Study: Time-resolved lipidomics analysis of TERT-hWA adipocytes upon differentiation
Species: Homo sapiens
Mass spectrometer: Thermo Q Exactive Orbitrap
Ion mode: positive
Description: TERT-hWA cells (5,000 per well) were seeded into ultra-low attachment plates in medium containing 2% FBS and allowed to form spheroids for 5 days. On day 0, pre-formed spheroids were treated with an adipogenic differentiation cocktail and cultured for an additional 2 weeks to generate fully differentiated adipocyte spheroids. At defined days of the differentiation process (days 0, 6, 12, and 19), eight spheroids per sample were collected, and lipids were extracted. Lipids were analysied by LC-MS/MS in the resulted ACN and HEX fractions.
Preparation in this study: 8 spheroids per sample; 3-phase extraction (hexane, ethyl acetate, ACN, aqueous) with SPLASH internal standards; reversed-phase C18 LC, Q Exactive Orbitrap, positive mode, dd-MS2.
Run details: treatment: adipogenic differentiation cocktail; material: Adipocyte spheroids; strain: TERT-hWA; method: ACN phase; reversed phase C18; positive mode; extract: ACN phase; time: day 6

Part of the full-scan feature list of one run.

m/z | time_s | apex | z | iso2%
430.390 | 519 | 2.8e4 | - | -
874.558 | 522 | 1.1e5 | 1 | -
820.508 | 522 | 9.2e4 | 1 | -
802.536 | 522 | 5.0e4 | - | -
316.249 | 522 | 4.9e4 | - | -
348.238 | 522 | 4.0e4 | - | -
374.254 | 522 | 2.8e4 | - | -
922.501 | 525 | 1.2e5 | - | -
787.620 | 525 | 1.0e5 | - | -
844.484 | 525 | 7.8e4 | - | -
738.508 | 525 | 7.7e4 | - | -
990.489 | 525 | 7.4e4 | - | -
569.542 | 525 | 6.0e4 | - | -
404.410 | 525 | 5.1e4 | - | -
393.287 | 525 | 3.4e4 | - | -
296.207 | 525 | 3.1e4 | - | -
778.537 | 527 | 7.0e4 | - | -
608.468 | 527 | 5.9e4 | - | -
763.537 | 527 | 5.6e4 | - | -
662.476 | 527 | 5.2e4 | - | -
299.258 | 527 | 3.9e4 | - | -
292.212 | 527 | 3.4e4 | - | -
326.269 | 527 | 3.2e4 | - | -
468.891 | 530 | 4.3e4 | - | -
404.265 | 530 | 3.5e4 | - | -
316.176 | 530 | 3.3e4 | - | -
365.346 | 530 | 3.2e4 | - | -
344.207 | 530 | 3.0e4 | - | -
904.592 | 533 | 5.9e4 | - | -
312.326 | 533 | 3.2e4 | - | -
281.165 | 533 | 3.1e4 | - | -
383.331 | 535 | 5.6e4 | - | -
792.578 | 535 | 4.6e4 | - | -
496.827 | 535 | 2.6e4 | - | -
481.474 | 538 | 5.1e4 | - | -
369.189 | 541 | 3.6e4 | - | -
280.838 | 541 | 3.2e4 | - | -
366.264 | 541 | 3.2e4 | - | -
322.295 | 541 | 3.0e4 | - | -
379.253 | 541 | 2.8e4 | - | -
583.880 | 543 | 7.7e4 | - | -
399.178 | 543 | 4.6e4 | - | -
320.244 | 543 | 3.2e4 | - | -
352.103 | 543 | 3.2e4 | - | -
536.803 | 543 | 2.9e4 | - | -
499.289 | 546 | 5.2e4 | - | -
367.173 | 546 | 3.2e4 | - | -
272.945 | 546 | 2.5e4 | - | -
397.184 | 549 | 3.1e4 | - | -
820.779 | 549 | 3.1e4 | - | -
764.520 | 552 | 5.9e4 | - | -
692.523 | 554 | 1.2e5 | 1 | -
627.536 | 554 | 1.0e5 | - | -
931.530 | 554 | 8.7e4 | - | -
887.565 | 554 | 8.3e4 | - | -
738.508 | 554 | 7.5e4 | - | -
768.554 | 554 | 5.0e4 | - | -
331.223 | 554 | 4.5e4 | - | -
740.523 | 554 | 3.5e4 | - | -
280.249 | 554 | 2.9e4 | - | -
338.342 | 554 | 2.8e4 | - | -
794.571 | 557 | 5.7e4 | - | -
762.821 | 557 | 5.1e4 | - | -
340.931 | 557 | 5.1e4 | - | -
514.876 | 557 | 4.9e4 | - | -
408.919 | 557 | 4.7e4 | - | -
776.807 | 557 | 4.7e4 | - | -
974.815 | 557 | 4.2e4 | - | -
886.769 | 557 | 4.0e4 | - | -
482.288 | 557 | 3.2e4 | - | -
787.842 | 557 | 3.0e4 | - | -
341.194 | 557 | 2.8e4 | - | -
281.136 | 557 | 2.8e4 | - | -
294.264 | 560 | 3.4e4 | - | -
719.571 | 562 | 1.3e5 | 1 | -
326.269 | 562 | 3.5e4 | - | -
317.136 | 562 | 3.2e4 | - | -
309.284 | 562 | 3.2e4 | - | -
265.142 | 562 | 3.0e4 | - | -
788.544 | 565 | 8.8e4 | 1 | -
777.813 | 565 | 3.8e4 | - | -
538.800 | 565 | 3.5e4 | - | -
536.804 | 565 | 3.2e4 | - | -
281.165 | 565 | 2.9e4 | - | -
565.388 | 567 | 9.8e4 | - | -
760.202 | 567 | 8.8e4 | 1 | -
735.463 | 567 | 7.6e4 | - | -
664.529 | 567 | 4.5e4 | - | -
781.645 | 567 | 4.0e4 | - | -
330.264 | 567 | 3.7e4 | - | -
479.395 | 567 | 3.3e4 | - | -
392.265 | 567 | 3.3e4 | - | -
310.201 | 567 | 3.2e4 | - | -
330.301 | 567 | 3.1e4 | - | -
332.999 | 567 | 2.8e4 | - | -
572.489 | 570 | 1.4e5 | 1 | -
757.445 | 570 | 1.4e5 | 1 | -
780.520 | 570 | 1.0e5 | - | -
297.185 | 570 | 6.8e4 | - | -
666.604 | 570 | 6.2e4 | - | -
470.812 | 570 | 4.3e4 | - | -
286.274 | 570 | 4.2e4 | - | -
339.142 | 570 | 4.1e4 | - | -
552.789 | 570 | 2.7e4 | - | -
640.588 | 573 | 1.2e5 | 1 | -
350.987 | 573 | 5.0e4 | - | -
838.560 | 573 | 4.0e4 | - | -
604.791 | 573 | 3.0e4 | - | -
582.863 | 573 | 2.9e4 | - | -
285.131 | 575 | 4.8e4 | - | -
818.782 | 575 | 4.7e4 | - | -
709.826 | 575 | 4.7e4 | - | -
385.184 | 575 | 3.8e4 | - | -
688.523 | 575 | 3.6e4 | - | -
257.137 | 575 | 3.3e4 | - | -
257.100 | 575 | 3.2e4 | - | -
896.798 | 578 | 5.9e4 | - | -
402.825 | 578 | 3.8e4 | - | -
352.248 | 578 | 3.6e4 | - | -
343.173 | 578 | 3.6e4 | - | -
766.779 | 578 | 3.3e4 | - | -
764.559 | 581 | 9.4e4 | 1 | -
790.540 | 581 | 6.4e4 | - | -
267.121 | 581 | 6.3e4 | - | -
964.786 | 581 | 3.8e4 | - | -
273.139 | 581 | 3.6e4 | - | -
322.295 | 581 | 3.6e4 | - | -
309.131 | 581 | 3.3e4 | - | -
770.569 | 583 | 8.7e4 | 1 | -
567.892 | 583 | 4.6e4 | - | -
392.374 | 583 | 3.0e4 | - | -
253.142 | 586 | 4.1e4 | - | -
337.235 | 586 | 3.8e4 | - | -
344.035 | 586 | 2.9e4 | - | -
748.528 | 589 | 1.5e5 | 1 | -
366.264 | 589 | 4.3e4 | - | -
297.131 | 589 | 3.8e4 | - | -
896.604 | 591 | 1.2e5 | 1 | -
793.546 | 591 | 1.1e5 | - | -
759.627 | 591 | 7.7e4 | - | -
964.590 | 591 | 7.5e4 | - | -
792.589 | 591 | 6.5e4 | - | -
276.217 | 591 | 5.0e4 | - | -
252.997 | 591 | 4.9e4 | - | -
414.313 | 591 | 4.5e4 | - | -
541.451 | 591 | 4.1e4 | - | -
1032.580 | 591 | 3.7e4 | - | -
399.251 | 591 | 3.5e4 | - | -
326.254 | 591 | 3.4e4 | - | -
770.510 | 594 | 1.4e5 | 1 | -
732.609 | 594 | 1.0e5 | - | -
738.594 | 594 | 9.0e4 | - | -
744.494 | 594 | 7.6e4 | - | -
757.586 | 594 | 7.3e4 | 2 | -
796.508 | 594 | 6.3e4 | - | -
776.606 | 594 | 6.1e4 | - | -
364.234 | 594 | 5.8e4 | - | -
755.039 | 594 | 5.8e4 | - | -
732.642 | 594 | 4.9e4 | - | -
839.512 | 594 | 4.7e4 | - | -
872.537 | 594 | 4.7e4 | - | -
916.526 | 594 | 4.6e4 | - | -
336.238 | 594 | 4.3e4 | - | -
251.164 | 594 | 4.3e4 | - | -
327.178 | 594 | 4.1e4 | - | -
325.163 | 594 | 4.0e4 | - | -
309.283 | 594 | 3.7e4 | - | -
327.382 | 594 | 3.3e4 | - | -
285.243 | 594 | 3.0e4 | - | -
890.510 | 597 | 1.0e5 | - | -
539.408 | 597 | 4.7e4 | - | -
276.181 | 597 | 4.5e4 | - | -
379.252 | 597 | 3.5e4 | - | -
308.207 | 597 | 3.3e4 | - | -
732.501 | 600 | 1.3e5 | - | -
792.553 | 600 | 7.9e4 | - | -
738.504 | 600 | 7.5e4 | - | -
812.493 | 600 | 5.7e4 | - | -
316.212 | 600 | 5.6e4 | - | -
732.467 | 600 | 5.3e4 | - | -
758.514 | 600 | 5.1e4 | - | -
517.426 | 600 | 5.1e4 | - | -
702.538 | 600 | 4.7e4 | - | -
958.499 | 600 | 4.6e4 | - | -
283.152 | 600 | 4.5e4 | - | -
348.202 | 600 | 3.5e4 | - | -
295.116 | 602 | 3.7e4 | - | -
283.190 | 602 | 3.6e4 | - | -
332.243 | 602 | 3.1e4 | - | -
729.591 | 605 | 7.0e4 | - | -
734.473 | 605 | 6.3e4 | - | -
455.314 | 605 | 4.1e4 | - | -
283.226 | 605 | 3.8e4 | - | -
283.115 | 605 | 3.4e4 | - | -
265.143 | 605 | 3.1e4 | - | -
339.142 | 608 | 4.7e4 | - | -
271.153 | 608 | 3.6e4 | - | -
304.894 | 608 | 3.3e4 | - | -
404.264 | 608 | 3.3e4 | - | -
999.290 | 611 | 1.4e5 | 1 | -
998.289 | 611 | 1.3e5 | - | -
342.300 | 611 | 4.5e4 | - | -
630.805 | 611 | 4.1e4 | - | -
332.916 | 611 | 4.1e4 | - | -
302.233 | 611 | 3.9e4 | - | -
796.586 | 613 | 6.6e4 | - | -
295.152 | 613 | 4.7e4 | - | -
259.152 | 613 | 3.5e4 | - | -
774.544 | 616 | 5.3e4 | - | -
268.155 | 616 | 4.8e4 | - | -
390.249 | 616 | 4.1e4 | - | -
906.826 | 616 | 4.1e4 | - | -
336.202 | 616 | 4.1e4 | - | -
709.826 | 616 | 4.1e4 | - | -
408.918 | 616 | 3.7e4 | - | -
400.903 | 616 | 3.6e4 | - | -
267.158 | 619 | 4.5e4 | - | -
391.108 | 619 | 4.4e4 | - | -
373.070 | 619 | 4.2e4 | - | -
514.876 | 619 | 4.0e4 | - | -
330.170 | 619 | 3.3e4 | - | -
748.528 | 621 | 1.5e5 | 1 | -
290.196 | 621 | 7.5e4 | - | -
300.181 | 621 | 4.7e4 | - | -
320.243 | 621 | 3.9e4 | - | -
778.072 | 624 | 7.9e4 | - | -
420.260 | 624 | 4.2e4 | - | -
873.566 | 627 | 1.0e5 | - | -
393.288 | 627 | 8.4e4 | - | -
790.572 | 627 | 6.5e4 | - | -
705.237 | 627 | 6.0e4 | - | -
773.220 | 627 | 5.3e4 | - | -
877.576 | 629 | 1.6e5 | - | -
859.561 | 629 | 1.2e5 | - | -
706.590 | 629 | 1.1e5 | - | -
844.081 | 629 | 1.1e5 | - | -
912.068 | 629 | 9.4e4 | - | -
765.065 | 629 | 7.6e4 | 1 | -
739.228 | 629 | 7.3e4 | - | -
462.147 | 629 | 7.1e4 | - | -
832.584 | 629 | 5.5e4 | - | -
872.564 | 629 | 4.7e4 | - | -
753.502 | 632 | 1.5e5 | 1 | -
685.552 | 632 | 1.5e5 | 1 | -
895.548 | 632 | 1.2e5 | 1 | -
492.442 | 632 | 1.1e5 | - | -
969.530 | 632 | 1.1e5 | 1 | -
794.569 | 632 | 1.0e5 | - | -
764.101 | 632 | 9.7e4 | - | -
1115.534 | 632 | 9.7e4 | 1 | -
878.072 | 632 | 8.2e4 | - | -
1037.518 | 632 | 8.1e4 | - | -
473.399 | 632 | 7.7e4 | - | -
734.218 | 632 | 7.6e4 | - | -
531.441 | 632 | 6.8e4 | - | -
1105.504 | 632 | 6.3e4 | - | -
1183.520 | 632 | 5.9e4 | - | -
754.071 | 632 | 4.1e4 | - | -
901.542 | 635 | 1.5e5 | 1 | -
513.371 | 635 | 1.4e5 | - | -
742.536 | 635 | 1.3e5 | 1 | -
690.543 | 635 | 8.0e4 | - | -
553.422 | 635 | 7.6e4 | - | -
562.542 | 635 | 6.3e4 | - | -
802.204 | 635 | 5.5e4 | - | -
352.233 | 635 | 5.1e4 | - | -
822.603 | 635 | 4.7e4 | - | -
768.206 | 635 | 4.6e4 | - | -
384.347 | 635 | 4.4e4 | - | -
323.147 | 635 | 4.0e4 | - | -
414.313 | 638 | 5.4e4 | - | -
546.344 | 638 | 5.3e4 | - | -
258.170 | 640 | 6.3e4 | - | -
479.393 | 640 | 4.4e4 | - | -
774.254 | 643 | 1.3e5 | - | -
717.563 | 643 | 1.2e5 | - | -
576.498 | 643 | 1.2e5 | - | -
772.527 | 643 | 1.1e5 | 1 | -
700.527 | 643 | 8.3e4 | - | -
776.250 | 643 | 5.9e4 | - | -
389.346 | 643 | 4.7e4 | - | -
812.541 | 646 | 1.0e5 | 1 | -
768.490 | 646 | 9.4e4 | - | -
572.488 | 646 | 6.6e4 | - | -
767.628 | 646 | 4.6e4 | - | -
271.227 | 646 | 4.1e4 | - | -
794.606 | 649 | 1.5e5 | 1 | -
674.512 | 649 | 1.5e5 | 1 | -
796.527 | 649 | 1.2e5 | - | -
777.567 | 649 | 1.1e5 | - | -
708.460 | 651 | 1.5e5 | - | -
753.424 | 651 | 1.4e5 | - | -
792.607 | 651 | 1.4e5 | - | -
824.522 | 651 | 1.2e5 | 1 | -
742.575 | 651 | 9.4e4 | - | -
835.524 | 651 | 5.8e4 | - | -
580.494 | 654 | 8.9e4 | - | -
798.601 | 654 | 7.2e4 | 1 | -
286.274 | 654 | 4.1e4 | - | -
668.620 | 657 | 1.3e5 | 1 | -
585.450 | 657 | 1.1e5 | 1 | -
608.525 | 657 | 8.3e4 | - | -
288.922 | 657 | 4.1e4 | - | -
835.604 | 660 | 5.7e4 | - | -
692.559 | 660 | 5.1e4 | - | -
270.316 | 660 | 4.6e4 | - | -
253.216 | 660 | 3.9e4 | - | -
557.446 | 665 | 4.7e4 | - | -
302.233 | 665 | 3.6e4 | - | -
718.574 | 668 | 1.5e5 | 1 | -
792.555 | 668 | 6.6e4 | - | -
562.818 | 668 | 5.8e4 | - | -
640.835 | 670 | 6.1e4 | - | -
300.254 | 670 | 4.2e4 | - | -
792.594 | 670 | 3.8e4 | - | -
518.516 | 673 | 6.7e4 | - | -
408.311 | 673 | 4.3e4 | - | -
560.472 | 676 | 1.3e5 | - | -
876.570 | 676 | 1.2e5 | 1 | -
576.557 | 676 | 6.0e4 | - | -
348.239 | 676 | 3.5e4 | - | -
836.616 | 678 | 1.5e5 | 1 | -
766.537 | 678 | 1.0e5 | 1 | -
918.544 | 678 | 7.0e4 | - | -
760.643 | 678 | 6.0e4 | - | -
309.168 | 678 | 3.4e4 | - | -
399.250 | 678 | 3.2e4 | - | -
798.541 | 681 | 4.9e4 | - | -
377.327 | 681 | 4.4e4 | - | -
730.575 | 681 | 4.3e4 | - | -
367.173 | 681 | 3.5e4 | - | -
840.526 | 684 | 3.8e4 | - | -
294.264 | 684 | 3.4e4 | - | -
738.545 | 686 | 1.4e5 | 1 | -
740.522 | 686 | 1.3e5 | 1 | -
762.503 | 686 | 6.2e4 | - | -
832.584 | 686 | 5.7e4 | - | -
326.269 | 686 | 3.8e4 | - | -
688.524 | 689 | 3.9e4 | - | -
302.233 | 689 | 3.5e4 | - | -
790.533 | 692 | 1.1e5 | - | -
794.570 | 692 | 8.5e4 | 1 | -
692.523 | 692 | 6.5e4 | - | -
824.538 | 692 | 6.4e4 | - | -
373.070 | 692 | 3.9e4 | - | -
320.244 | 692 | 3.9e4 | - | -
627.218 | 692 | 3.7e4 | - | -
803.545 | 692 | 3.5e4 | - | -
381.189 | 694 | 3.9e4 | - | -
450.322 | 694 | 3.4e4 | - | -
738.624 | 697 | 5.8e4 | - | -
406.329 | 697 | 3.9e4 | - | -
390.249 | 700 | 3.7e4 | - | -
276.181 | 702 | 4.2e4 | - | -
431.240 | 702 | 3.8e4 | - | -
367.173 | 702 | 3.7e4 | - | -
328.248 | 705 | 3.7e4 | - | -
252.181 | 705 | 3.6e4 | - | -
776.560 | 708 | 8.2e4 | - | -
330.170 | 708 | 3.9e4 | - | -
283.190 | 708 | 3.7e4 | - | -
316.176 | 708 | 3.7e4 | - | -
726.544 | 710 | 7.9e4 | - | -
708.821 | 710 | 4.8e4 | - | -
281.136 | 710 | 3.8e4 | - | -
748.586 | 713 | 1.2e5 | 1 | -
537.494 | 713 | 1.0e5 | - | -
949.796 | 713 | 9.5e4 | - | -
537.571 | 713 | 6.2e4 | - | -
304.212 | 713 | 5.3e4 | - | -
330.264 | 713 | 4.3e4 | - | -
800.617 | 716 | 1.3e5 | 1 | -
596.610 | 716 | 9.6e4 | - | -
284.186 | 716 | 4.8e4 | - | -
284.994 | 716 | 4.4e4 | - | -
326.254 | 716 | 4.2e4 | - | -
400.828 | 716 | 4.1e4 | - | -
327.382 | 716 | 4.0e4 | - | -
279.180 | 716 | 3.9e4 | - | -
399.309 | 716 | 3.7e4 | - | -
332.006 | 716 | 3.4e4 | - | -
384.348 | 718 | 4.6e4 | - | -
257.100 | 718 | 3.7e4 | - | -
712.235 | 721 | 1.5e5 | - | -
532.531 | 721 | 7.1e4 | - | -
572.848 | 721 | 7.0e4 | - | -
838.633 | 721 | 7.0e4 | - | -
462.147 | 721 | 5.8e4 | - | -
276.879 | 721 | 3.8e4 | - | -
728.560 | 724 | 1.1e5 | - | -
494.830 | 724 | 7.3e4 | - | -
770.606 | 724 | 6.1e4 | - | -
766.576 | 724 | 4.8e4 | - | -
273.139 | 724 | 4.5e4 | - | -
332.999 | 724 | 3.6e4 | - | -
770.569 | 726 | 4.6e4 | - | -
776.807 | 726 | 4.1e4 | - | -
297.131 | 726 | 3.8e4 | - | -
474.489 | 729 | 6.2e4 | - | -
375.067 | 729 | 3.6e4 | - | -
